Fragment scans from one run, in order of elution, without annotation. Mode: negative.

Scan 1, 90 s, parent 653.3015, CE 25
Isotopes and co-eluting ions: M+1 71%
mz 653.3018 abund 100
mz 447.1339 abund 2
mz 433.6834 abund 2
mz 301.2300 abund 6
mz 285.1252 abund 4
mz 234.9803 abund 2
mz 172.2091 abund 2
mz 102.9465 abund 2
mz 82.9794 abund 2
mz 78.9579 abund 3

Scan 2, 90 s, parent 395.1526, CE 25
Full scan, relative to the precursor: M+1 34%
mz 395.1526 abund 100
mz 391.1221 abund 31
mz 377.1423 abund 83
mz 373.1113 abund 14
mz 360.0545 abund 6
mz 320.0721 abund 10
mz 301.2344 abund 6
mz 301.2021 abund 4
mz 299.7718 abund 5
mz 239.8466 abund 4
mz 144.9059 abund 6
mz 116.9278 abund 50
mz 115.9197 abund 51
mz 99.9246 abund 18

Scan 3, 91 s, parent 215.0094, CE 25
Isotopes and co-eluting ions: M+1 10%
mz 215.1641 abund 2
mz 215.1279 abund 1
mz 215.0579 abund 1
mz 215.0486 abund 1
mz 215.0093 abund 100

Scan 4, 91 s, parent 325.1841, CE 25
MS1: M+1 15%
mz 325.1841 abund 100
mz 281.2260 abund 1

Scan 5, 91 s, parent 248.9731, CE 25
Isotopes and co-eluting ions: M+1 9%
mz 249.1495 abund 3
mz 249.1157 abund 1
mz 249.0352 abund 1
mz 248.9730 abund 100

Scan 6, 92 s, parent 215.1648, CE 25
mz 215.1647 abund 3
mz 215.1286 abund 1
mz 215.0586 abund 1
mz 215.0481 abund 1
mz 215.0094 abund 100
mz 214.9611 abund 1

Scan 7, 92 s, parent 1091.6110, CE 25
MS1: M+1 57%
mz 524.2780 abund 78
mz 327.2328 abund 100
mz 283.2431 abund 32
mz 229.1962 abund 4
mz 214.0483 abund 8
mz 196.0376 abund 3

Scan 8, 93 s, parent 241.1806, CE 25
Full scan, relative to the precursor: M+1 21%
mz 241.1807 abund 100
mz 197.1532 abund 2
mz 197.0834 abund 1
mz 181.9133 abund 1
mz 181.1587 abund 7
mz 168.0556 abund 1
mz 149.0228 abund 1

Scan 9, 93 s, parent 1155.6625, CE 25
mz 612.3318 abund 6
mz 588.3263 abund 7
mz 552.3100 abund 100
mz 552.1682 abund 2
mz 528.3094 abund 86
mz 327.2328 abund 58
mz 303.2328 abund 91
mz 301.2371 abund 3
mz 283.2422 abund 17
mz 259.2424 abund 3
mz 242.0796 abund 6
mz 229.1971 abund 2
mz 224.0701 abund 3

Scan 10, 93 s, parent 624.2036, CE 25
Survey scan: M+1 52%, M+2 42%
mz 624.2028 abund 94
mz 606.1915 abund 35
mz 588.1837 abund 34
mz 580.2096 abund 29
mz 578.1921 abund 21
mz 564.1565 abund 11
mz 547.1604 abund 13
mz 522.9263 abund 11
mz 427.1315 abund 15
mz 381.0974 abund 13
mz 342.2355 abund 10
mz 327.2304 abund 16
mz 301.2225 abund 17
mz 285.9783 abund 46
mz 279.9680 abund 45
mz 277.9517 abund 18
mz 235.9173 abund 19
mz 222.9338 abund 28
mz 205.9302 abund 23
mz 204.9217 abund 14
mz 196.8943 abund 36
mz 196.0378 abund 17
mz 192.2081 abund 9
mz 180.9001 abund 9
mz 179.8912 abund 25
mz 152.9948 abund 100
mz 141.9585 abund 21
mz 78.9579 abund 60

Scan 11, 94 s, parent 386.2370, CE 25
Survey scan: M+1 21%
mz 386.2371 abund 100
mz 301.2419 abund 1

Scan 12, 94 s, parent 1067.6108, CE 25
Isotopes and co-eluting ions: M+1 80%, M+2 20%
mz 524.2780 abund 92
mz 500.2777 abund 13
mz 327.2328 abund 100
mz 303.2326 abund 23
mz 283.2431 abund 33
mz 229.1959 abund 4
mz 214.0483 abund 9
mz 196.0372 abund 4

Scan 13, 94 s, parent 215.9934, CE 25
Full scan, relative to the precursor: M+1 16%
mz 215.9933 abund 100
mz 172.0036 abund 1
mz 144.0083 abund 2

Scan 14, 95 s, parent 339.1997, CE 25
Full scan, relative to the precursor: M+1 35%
mz 339.1997 abund 100
mz 277.2141 abund 1
mz 184.1426 abund 1
mz 116.9275 abund 1
mz 92.9565 abund 1
mz 75.0075 abund 1

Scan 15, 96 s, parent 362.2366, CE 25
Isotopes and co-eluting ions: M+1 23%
mz 362.2372 abund 100
mz 301.2324 abund 1
mz 284.0016 abund 1
mz 268.2601 abund 1
mz 202.9282 abund 1

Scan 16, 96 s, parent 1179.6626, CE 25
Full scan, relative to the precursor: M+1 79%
mz 612.3336 abund 6
mz 552.3096 abund 100
mz 327.2328 abund 55
mz 283.2432 abund 18
mz 242.0798 abund 4
mz 224.0687 abund 3

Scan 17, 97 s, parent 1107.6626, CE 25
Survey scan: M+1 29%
mz 929.6946 abund 3
mz 588.3313 abund 8
mz 564.3314 abund 7
mz 554.3189 abund 5
mz 553.3146 abund 3
mz 552.3199 abund 2
mz 528.3087 abund 100
mz 504.3095 abund 99
mz 504.2242 abund 5
mz 479.2961 abund 3
mz 478.2977 abund 5
mz 303.2328 abund 77
mz 301.2316 abund 4
mz 279.2325 abund 75
mz 259.2444 abund 2
mz 253.2169 abund 2
mz 242.0799 abund 6
mz 224.0702 abund 3

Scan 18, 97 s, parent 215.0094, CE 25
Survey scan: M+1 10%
mz 215.1651 abund 1
mz 215.1287 abund 1
mz 215.0095 abund 100
mz 214.9601 abund 1

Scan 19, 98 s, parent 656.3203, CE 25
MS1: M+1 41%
mz 656.3219 abund 92
mz 638.3100 abund 3
mz 610.2343 abund 3
mz 596.2970 abund 4
mz 566.2912 abund 9
mz 524.3660 abund 4
mz 524.2784 abund 73
mz 327.2333 abund 100
mz 303.2343 abund 4
mz 283.2431 abund 36
mz 268.0596 abund 26
mz 238.0483 abund 2
mz 229.8882 abund 3
mz 229.1965 abund 5
mz 214.0489 abund 5
mz 196.0377 abund 21
mz 170.0294 abund 3
mz 152.9953 abund 19
mz 121.9998 abund 4
mz 112.9847 abund 59
mz 89.0234 abund 6
mz 78.9583 abund 2
mz 75.0863 abund 2

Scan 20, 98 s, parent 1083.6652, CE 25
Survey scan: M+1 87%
mz 564.3318 abund 9
mz 504.3104 abund 100
mz 279.2331 abund 68
mz 242.0804 abund 2

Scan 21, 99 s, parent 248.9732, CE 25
mz 248.9733 abund 100
mz 151.0259 abund 1

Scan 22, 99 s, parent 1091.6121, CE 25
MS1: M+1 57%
mz 524.2781 abund 95
mz 327.2328 abund 100
mz 283.2430 abund 31
mz 229.1962 abund 6
mz 214.0484 abund 9
mz 196.0376 abund 7

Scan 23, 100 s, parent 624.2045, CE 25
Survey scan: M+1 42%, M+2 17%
mz 624.2026 abund 77
mz 620.1666 abund 13
mz 606.1913 abund 58
mz 588.1844 abund 40
mz 564.1584 abund 21
mz 547.1544 abund 10
mz 481.2343 abund 9
mz 427.1288 abund 7
mz 383.1383 abund 7
mz 327.2337 abund 14
mz 279.9678 abund 51
mz 277.9517 abund 16
mz 261.9573 abund 9
mz 247.9413 abund 10
mz 236.9262 abund 12
mz 235.9178 abund 21
mz 222.9333 abund 20
mz 205.9311 abund 19
mz 204.9237 abund 13
mz 196.8945 abund 42
mz 196.0369 abund 14
mz 180.8992 abund 10
mz 179.8918 abund 35
mz 178.8840 abund 7
mz 152.9949 abund 100
mz 141.9592 abund 27
mz 140.0108 abund 11
mz 78.9578 abund 34

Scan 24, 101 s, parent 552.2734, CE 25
mz 327.2328 abund 100
mz 301.2188 abund 2
mz 283.2430 abund 46
mz 267.2326 abund 2
mz 242.0795 abund 10
mz 229.1959 abund 6
mz 224.0687 abund 12
mz 168.0419 abund 2
mz 78.9578 abund 3

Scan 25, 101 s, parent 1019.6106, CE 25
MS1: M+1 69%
mz 500.2784 abund 59
mz 476.2777 abund 11
mz 303.2328 abund 100
mz 279.2329 abund 15
mz 259.2424 abund 5
mz 214.0474 abund 4
mz 196.0372 abund 3

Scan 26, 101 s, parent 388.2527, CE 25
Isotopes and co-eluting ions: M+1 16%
mz 388.2529 abund 100
mz 301.2490 abund 1
mz 301.2072 abund 1
mz 97.0614 abund 1

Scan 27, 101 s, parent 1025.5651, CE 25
mz 524.2773 abund 80
mz 500.2786 abund 58
mz 399.4586 abund 5
mz 327.2324 abund 67
mz 303.2331 abund 100
mz 283.2411 abund 24
mz 249.1850 abund 5
mz 217.0625 abund 4
mz 214.0485 abund 9
mz 196.0370 abund 8
mz 147.1627 abund 5
mz 144.8823 abund 5

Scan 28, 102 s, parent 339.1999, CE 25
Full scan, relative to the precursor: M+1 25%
mz 339.1997 abund 100
mz 301.2334 abund 1
mz 226.9894 abund 1

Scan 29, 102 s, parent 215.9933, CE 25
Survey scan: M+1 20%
mz 215.9928 abund 100
mz 144.0078 abund 2

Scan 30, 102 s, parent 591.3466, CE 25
mz 531.3270 abund 64
mz 530.3229 abund 6
mz 306.2517 abund 100
mz 305.2478 abund 49
mz 304.2371 abund 12
mz 303.2333 abund 6
mz 301.2374 abund 3
mz 242.0805 abund 4
mz 196.0390 abund 2

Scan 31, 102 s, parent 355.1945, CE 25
mz 355.1954 abund 100
mz 301.2186 abund 4
mz 179.1241 abund 1
mz 116.9274 abund 2
mz 115.8491 abund 1
mz 75.9313 abund 1

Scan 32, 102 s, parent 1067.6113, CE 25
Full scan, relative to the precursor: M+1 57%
mz 918.5653 abund 4
mz 805.6089 abund 3
mz 524.2783 abund 100
mz 500.2783 abund 52
mz 327.2325 abund 92
mz 303.2327 abund 80
mz 301.2292 abund 4
mz 283.2428 abund 28
mz 259.2440 abund 4
mz 229.1963 abund 6
mz 214.0475 abund 11
mz 196.0368 abund 8
mz 110.9258 abund 3

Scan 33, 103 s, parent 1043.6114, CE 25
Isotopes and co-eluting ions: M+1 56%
mz 524.2782 abund 100
mz 500.2792 abund 9
mz 476.2784 abund 14
mz 327.2328 abund 87
mz 303.2330 abund 16
mz 283.2431 abund 30
mz 279.2328 abund 23
mz 229.1965 abund 3
mz 214.0482 abund 9
mz 196.0372 abund 8
mz 140.0112 abund 2

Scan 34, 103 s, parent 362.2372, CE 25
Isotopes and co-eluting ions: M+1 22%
mz 362.2374 abund 100
mz 301.2315 abund 1
mz 202.9285 abund 1

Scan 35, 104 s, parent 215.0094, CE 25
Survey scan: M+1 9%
mz 215.1278 abund 1
mz 215.0093 abund 100
mz 214.9600 abund 1

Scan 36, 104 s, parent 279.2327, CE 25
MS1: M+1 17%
mz 279.2328 abund 100

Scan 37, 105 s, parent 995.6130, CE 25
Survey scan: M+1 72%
mz 476.2784 abund 86
mz 476.1983 abund 2
mz 279.2328 abund 100
mz 214.0471 abund 3
mz 196.0373 abund 5

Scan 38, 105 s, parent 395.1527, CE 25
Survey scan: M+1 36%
mz 395.1522 abund 100
mz 391.3801 abund 4
mz 391.1220 abund 9
mz 377.1407 abund 44
mz 376.7997 abund 4
mz 373.1107 abund 8
mz 229.2441 abund 7
mz 116.9277 abund 28
mz 115.9197 abund 19
mz 99.9248 abund 11

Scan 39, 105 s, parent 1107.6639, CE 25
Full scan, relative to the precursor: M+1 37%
mz 855.8587 abund 5
mz 588.3370 abund 6
mz 564.3365 abund 8
mz 554.3298 abund 6
mz 528.3098 abund 100
mz 504.3094 abund 100
mz 504.2260 abund 6
mz 485.9806 abund 4
mz 478.2928 abund 8
mz 305.0775 abund 4
mz 303.2326 abund 68
mz 279.2325 abund 56
mz 259.2446 abund 5
mz 253.2180 abund 5
mz 232.0564 abund 6
mz 182.1660 abund 4
mz 168.0551 abund 4
mz 168.0406 abund 5
mz 82.9995 abund 3
mz 79.0659 abund 4
mz 76.9709 abund 4

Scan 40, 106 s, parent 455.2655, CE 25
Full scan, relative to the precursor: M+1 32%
mz 279.2328 abund 100
mz 193.0357 abund 12
mz 175.0241 abund 22
mz 154.1879 abund 5
mz 150.0241 abund 4
mz 113.0234 abund 98
mz 99.0077 abund 11
mz 95.0127 abund 8
mz 85.0284 abund 26

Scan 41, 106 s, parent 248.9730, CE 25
mz 249.1500 abund 2
mz 249.0354 abund 1
mz 248.9731 abund 100
mz 248.8919 abund 1

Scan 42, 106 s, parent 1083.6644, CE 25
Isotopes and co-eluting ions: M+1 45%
mz 564.3316 abund 7
mz 504.3098 abund 100
mz 279.2330 abund 52
mz 224.0686 abund 2

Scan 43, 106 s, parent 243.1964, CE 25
mz 243.1968 abund 100
mz 225.1500 abund 4
mz 200.0559 abund 26
mz 197.1901 abund 2
mz 195.1061 abund 2
mz 174.9558 abund 9
mz 153.0297 abund 4
mz 152.0342 abund 7
mz 151.9307 abund 2
mz 146.9605 abund 2
mz 140.0340 abund 5
mz 132.8298 abund 2
mz 111.0186 abund 3
mz 110.9295 abund 3
mz 110.0238 abund 32
mz 87.9591 abund 2

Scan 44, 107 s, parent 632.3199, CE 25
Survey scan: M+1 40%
mz 632.3240 abund 4
mz 500.2779 abund 6
mz 303.2329 abund 13
mz 301.2176 abund 5
mz 226.8846 abund 7
mz 213.2559 abund 2
mz 197.2105 abund 2
mz 196.0374 abund 4
mz 183.0864 abund 3
mz 112.9846 abund 100
mz 95.9366 abund 3

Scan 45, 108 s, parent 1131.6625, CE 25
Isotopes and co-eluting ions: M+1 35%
mz 788.7493 abund 8
mz 552.3090 abund 100
mz 528.3112 abund 11
mz 504.3092 abund 74
mz 476.2853 abund 18
mz 327.2331 abund 51
mz 303.2344 abund 8
mz 301.2144 abund 10
mz 301.0931 abund 8
mz 283.2427 abund 14
mz 279.2329 abund 57
mz 242.0800 abund 12
mz 230.0601 abund 10
mz 109.9693 abund 7
mz 99.8591 abund 7

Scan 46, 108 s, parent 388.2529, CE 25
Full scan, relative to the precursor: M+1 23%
mz 388.2528 abund 100
mz 334.2507 abund 1
mz 301.2227 abund 1
mz 284.0189 abund 1
mz 255.1501 abund 1
mz 226.9118 abund 2
mz 213.2524 abund 1
mz 110.9432 abund 1
mz 97.0609 abund 1
mz 78.0962 abund 1

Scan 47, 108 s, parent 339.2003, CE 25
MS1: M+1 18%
mz 339.1998 abund 100
mz 301.2046 abund 1
mz 216.7612 abund 1
mz 185.1357 abund 1
mz 131.1709 abund 1
mz 107.0007 abund 1
mz 79.9303 abund 1

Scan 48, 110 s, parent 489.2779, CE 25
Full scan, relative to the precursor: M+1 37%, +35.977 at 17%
mz 489.2776 abund 4
mz 283.1104 abund 100

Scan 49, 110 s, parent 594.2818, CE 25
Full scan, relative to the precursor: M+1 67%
mz 579.0446 abund 4
mz 526.2936 abund 41
mz 479.4112 abund 4
mz 329.2483 abund 100
mz 301.2367 abund 5
mz 301.2039 abund 5
mz 285.2591 abund 12
mz 238.2698 abund 4
mz 226.9209 abund 8
mz 214.0490 abund 6
mz 194.8983 abund 3
mz 110.9378 abund 5

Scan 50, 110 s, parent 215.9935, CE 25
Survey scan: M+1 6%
mz 215.9933 abund 100
mz 144.0078 abund 2

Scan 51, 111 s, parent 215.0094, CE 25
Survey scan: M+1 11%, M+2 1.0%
mz 215.1281 abund 1
mz 215.0574 abund 1
mz 215.0485 abund 1
mz 215.0093 abund 100
mz 214.9598 abund 1

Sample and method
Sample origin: Mus musculus
MS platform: Thermo Q Exactive Plus Orbitrap
Genotype: wild type
Material: liver
Treatment: 24 h fasting then N-acetylcysteine
Method: negative mode, reversed phase C18
Time: 3 h NAC
Sample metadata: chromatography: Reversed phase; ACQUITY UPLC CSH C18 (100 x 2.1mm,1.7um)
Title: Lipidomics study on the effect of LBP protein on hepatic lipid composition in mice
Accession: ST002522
